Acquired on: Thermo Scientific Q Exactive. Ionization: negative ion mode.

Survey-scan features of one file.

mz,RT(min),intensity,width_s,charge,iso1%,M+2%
132.868,6.16,3.5e6,4,-,-,-
125.900,6.16,1.8e6,6,-,-,-
136.863,6.16,8.7e5,4,-,-,-
118.005,6.16,7.9e5,11,-,-,-
92.975,6.16,6.3e5,11,-,-,-
146.966,6.18,2.8e6,2,-,-,-
141.070,6.18,8.8e5,5,-,-,-
126.905,6.18,8.3e5,4,-,-,-
162.940,6.18,6.6e5,5,-,-,-
156.912,6.18,4.9e5,3,-,-,-
238.994,6.19,4.2e6,4,1,6,8
155.002,6.19,1.9e6,16,-,-,-
179.038,6.20,3.8e6,3,1,7,-
119.017,6.20,3.5e6,3,-,-,-
320.997,6.21,4.7e6,3,1,6,6
143.991,6.21,3.9e6,4,-,-,-
403.000,6.21,2.1e6,4,1,10,9
99.006,6.21,1.7e6,3,-,-,-
127.997,6.21,1.5e6,2,-,-,-
485.003,6.22,1.5e6,4,1,13,-
567.006,6.22,9.5e5,4,1,19,-
225.994,6.22,5.2e5,3,-,-,-
222.912,6.23,1.5e6,3,-,-,-
304.850,6.23,1.1e6,3,-,-,-
649.009,6.23,6.8e5,4,-,-,-
141.070,6.24,1.2e7,3,-,-,-
223.126,6.24,2.1e6,2,-,-,-
738.999,6.24,9.8e5,19,-,-,-
143.021,6.25,1.2e7,24,1,6,-
127.001,6.25,3.8e6,25,-,-,-
127.997,6.25,2.3e6,4,-,-,-
116.972,6.25,1.5e6,18,-,-,-
209.004,6.25,8.9e5,15,-,-,-
373.010,6.25,7.7e5,10,-,-,-
686.017,6.25,7.7e5,15,-,-,-
222.914,6.26,1.8e6,3,-,-,-
291.007,6.26,9.7e5,17,-,-,-
850.023,6.26,7.4e5,3,-,-,-
961.547,6.26,6.4e5,8,2,120,-
223.128,6.27,1.9e6,3,-,-,-
305.196,6.27,1.7e6,3,-,-,-
387.273,6.27,8.8e5,3,-,-,-
124.002,6.27,5.8e5,17,-,-,-
140.963,6.28,1.1e7,6,1,4,-
304.852,6.28,1.8e6,4,1,10,-
797.543,6.28,1.3e6,8,-,-,-
386.783,6.28,1.0e6,3,-,-,-
799.046,6.28,6.7e5,7,-,-,-
551.032,6.29,6.8e7,12,-,-,-
633.035,6.29,4.1e7,10,-,-,-
306.026,6.29,2.8e7,16,-,-,-
715.038,6.29,2.7e7,9,-,-,-
224.023,6.29,2.1e7,18,-,-,-
470.032,6.29,1.6e7,12,1,18,3
797.041,6.29,1.2e7,8,-,-,-
756.039,6.29,3.3e6,8,-,-,-
553.036,6.29,2.1e6,10,1,23,-
222.912,6.29,2.1e6,4,1,6,-
756.541,6.29,1.2e6,9,1,10,-
920.546,6.29,1.1e6,8,-,-,-
468.700,6.29,5.1e5,5,-,-,-
879.545,6.30,1.0e6,7,2,134,-
879.044,6.31,6.3e6,8,1,22,7
961.046,6.31,3.2e6,8,-,-,-
838.042,6.31,2.4e6,8,2,55,-
386.779,6.31,8.6e5,4,1,8,-
727.019,6.31,7.6e5,16,-,-,-
308.031,6.31,6.6e5,8,-,-,-
809.021,6.31,6.5e5,8,-,-,-
592.033,6.31,5.0e5,6,2,39,-
305.023,6.31,3.2e8,15,-,-,-
223.020,6.31,3.2e8,18,-,-,-
387.026,6.31,2.0e8,13,1,11,2
469.029,6.31,1.1e8,12,-,-,-
141.071,6.31,1.2e7,6,-,-,-
552.035,6.31,9.4e6,10,-,-,-
634.038,6.31,6.5e6,10,1,24,4
716.042,6.31,4.8e6,10,1,24,-
225.024,6.31,3.8e6,18,1,9,-
798.044,6.31,2.6e6,8,-,-,-
604.014,6.31,5.0e5,4,-,-,-
674.037,6.32,2.3e6,9,2,45,-
715.540,6.32,1.6e6,6,-,-,-
920.045,6.32,1.3e6,9,1,27,-
387.270,6.32,1.0e6,4,1,9,-
821.002,6.32,7.7e5,20,1,31,-
757.042,6.32,6.5e5,6,-,-,-
469.355,6.32,5.2e5,8,-,-,-
307.027,6.33,4.8e6,14,-,-,-
768.020,6.33,7.2e5,16,-,-,-
141.017,6.34,1.4e9,24,1,4,-
222.913,6.36,2.0e6,3,-,-,-
304.852,6.36,1.6e6,5,-,-,-
386.782,6.36,8.9e5,5,-,-,-
118.051,6.36,6.3e5,3,-,-,-
140.963,6.37,1.1e7,6,1,5,-
645.016,6.37,7.3e5,11,-,-,-
509.021,6.38,8.0e5,22,-,-,-
141.070,6.39,1.1e7,3,1,5,-
222.912,6.39,1.7e6,3,-,-,-
